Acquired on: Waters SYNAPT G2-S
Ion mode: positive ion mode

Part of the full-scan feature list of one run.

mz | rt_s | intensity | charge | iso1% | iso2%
115.979 | 814 | 1.7e3 | - | - | -
133.063 | 814 | 1.3e3 | - | - | -
127.980 | 814 | 1.1e3 | - | - | -
111.969 | 818 | 2.9e3 | - | - | -
156.890 | 822 | 3.0e3 | - | - | -
197.916 | 822 | 1.6e3 | - | - | -
239.888 | 822 | 1.4e3 | - | - | -
273.855 | 822 | 8.1e2 | - | - | -
229.860 | 822 | 6.4e2 | - | - | -
211.893 | 822 | 6.1e2 | - | - | -
274.858 | 822 | 5.1e2 | - | - | -
133.928 | 826 | 2.3e3 | - | - | -
102.013 | 826 | 1.2e3 | - | - | -
291.860 | 826 | 1.0e3 | - | - | -
201.956 | 826 | 9.4e2 | - | - | -
258.862 | 826 | 5.9e2 | - | - | -
402.803 | 826 | 3.8e2 | - | - | -
173.870 | 831 | 1.1e3 | - | - | -
247.893 | 831 | 1.0e3 | - | - | -
116.975 | 831 | 8.8e2 | - | - | -
104.958 | 831 | 6.8e2 | - | - | -
256.890 | 831 | 3.1e2 | - | - | -
258.886 | 834 | 1.9e3 | - | - | -
295.837 | 834 | 9.3e2 | 1 | 22 | -
408.787 | 834 | 6.4e2 | - | - | -
273.893 | 834 | 5.2e2 | - | - | -
187.405 | 834 | 4.9e2 | - | - | -
149.957 | 834 | 4.7e2 | - | - | -
189.865 | 834 | 3.5e2 | - | - | -
243.902 | 834 | 3.1e2 | - | - | -
297.874 | 834 | 2.5e2 | - | - | -
186.957 | 834 | 1.9e2 | - | - | -
217.860 | 839 | 1.5e3 | - | - | -
135.993 | 839 | 1.5e3 | - | - | -
172.862 | 839 | 1.1e3 | - | - | -
136.462 | 839 | 1.1e3 | - | - | -
196.410 | 839 | 6.5e2 | - | - | -
151.945 | 839 | 4.8e2 | - | - | -
193.948 | 839 | 4.4e2 | - | - | -
231.959 | 839 | 4.4e2 | - | - | -
298.856 | 839 | 3.6e2 | - | - | -
248.360 | 839 | 3.3e2 | - | - | -
224.910 | 839 | 3.2e2 | - | - | -
373.813 | 839 | 3.0e2 | - | - | -
115.940 | 839 | 2.9e2 | - | - | -
347.820 | 839 | 2.8e2 | - | - | -
336.863 | 839 | 2.3e2 | - | - | -
223.873 | 839 | 1.8e2 | - | - | -
262.857 | 842 | 2.7e3 | - | - | -
275.888 | 842 | 2.1e3 | 1 | 19 | -
131.951 | 842 | 1.8e3 | - | - | -
411.756 | 842 | 1.4e3 | 1 | 44 | -
218.867 | 842 | 1.3e3 | - | - | -
150.913 | 842 | 1.0e3 | - | - | -
240.391 | 842 | 6.1e2 | - | - | -
234.941 | 842 | 5.1e2 | - | - | -
110.961 | 842 | 4.8e2 | - | - | -
329.808 | 842 | 4.0e2 | - | - | -
310.940 | 842 | 3.6e2 | - | - | -
464.745 | 842 | 3.6e2 | - | - | -
239.356 | 842 | 3.0e2 | - | - | -
292.853 | 842 | 2.0e2 | - | - | -
303.882 | 846 | 1.2e3 | - | - | -
197.910 | 846 | 1.0e3 | - | - | -
348.887 | 846 | 7.6e2 | 1 | 33 | -
171.419 | 846 | 5.3e2 | - | - | -
235.869 | 846 | 4.9e2 | - | - | -
288.917 | 846 | 3.5e2 | - | - | -
239.394 | 846 | 2.7e2 | - | - | -
239.958 | 846 | 1.9e2 | - | - | -
251.903 | 850 | 6.7e2 | - | - | -
453.785 | 850 | 6.5e2 | - | - | -
165.921 | 850 | 5.6e2 | - | - | -
210.408 | 850 | 4.6e2 | - | - | -
226.394 | 850 | 4.5e2 | - | - | -
145.930 | 850 | 4.4e2 | - | - | -
178.909 | 850 | 3.9e2 | - | - | -
489.735 | 850 | 2.8e2 | - | - | -
410.765 | 850 | 2.7e2 | - | - | -
160.951 | 850 | 2.1e2 | - | - | -
189.935 | 850 | 1.9e2 | - | - | -
110.977 | 850 | 1.8e2 | - | - | -
188.938 | 854 | 1.3e3 | - | - | -
263.864 | 854 | 5.4e2 | - | - | -
445.803 | 854 | 4.6e2 | - | - | -
277.344 | 854 | 2.0e2 | - | - | -
107.951 | 854 | 1.8e2 | - | - | -
307.859 | 859 | 1.9e3 | - | - | -
308.859 | 859 | 3.9e2 | - | - | -
379.784 | 859 | 2.9e2 | - | - | -
217.894 | 859 | 2.6e2 | - | - | -
282.220 | 859 | 2.5e2 | - | - | -
185.887 | 859 | 2.3e2 | - | - | -
348.883 | 862 | 8.6e2 | - | - | -
228.889 | 862 | 6.8e2 | - | - | -
322.873 | 862 | 2.5e2 | - | - | -
191.932 | 867 | 1.4e3 | - | - | -
192.936 | 867 | 6.9e2 | - | - | -
309.848 | 867 | 3.5e2 | - | - | -
153.913 | 867 | 3.4e2 | - | - | -
274.891 | 867 | 3.0e2 | - | - | -
333.819 | 870 | 3.6e2 | - | - | -
194.940 | 870 | 3.5e2 | - | - | -
226.952 | 870 | 1.9e2 | - | - | -
127.972 | 874 | 2.6e2 | - | - | -
140.995 | 874 | 2.2e2 | - | - | -
359.823 | 874 | 2.2e2 | - | - | -
131.973 | 878 | 2.8e2 | - | - | -
220.933 | 878 | 2.7e2 | - | - | -
398.767 | 878 | 2.4e2 | - | - | -
210.931 | 887 | 7.0e2 | - | - | -
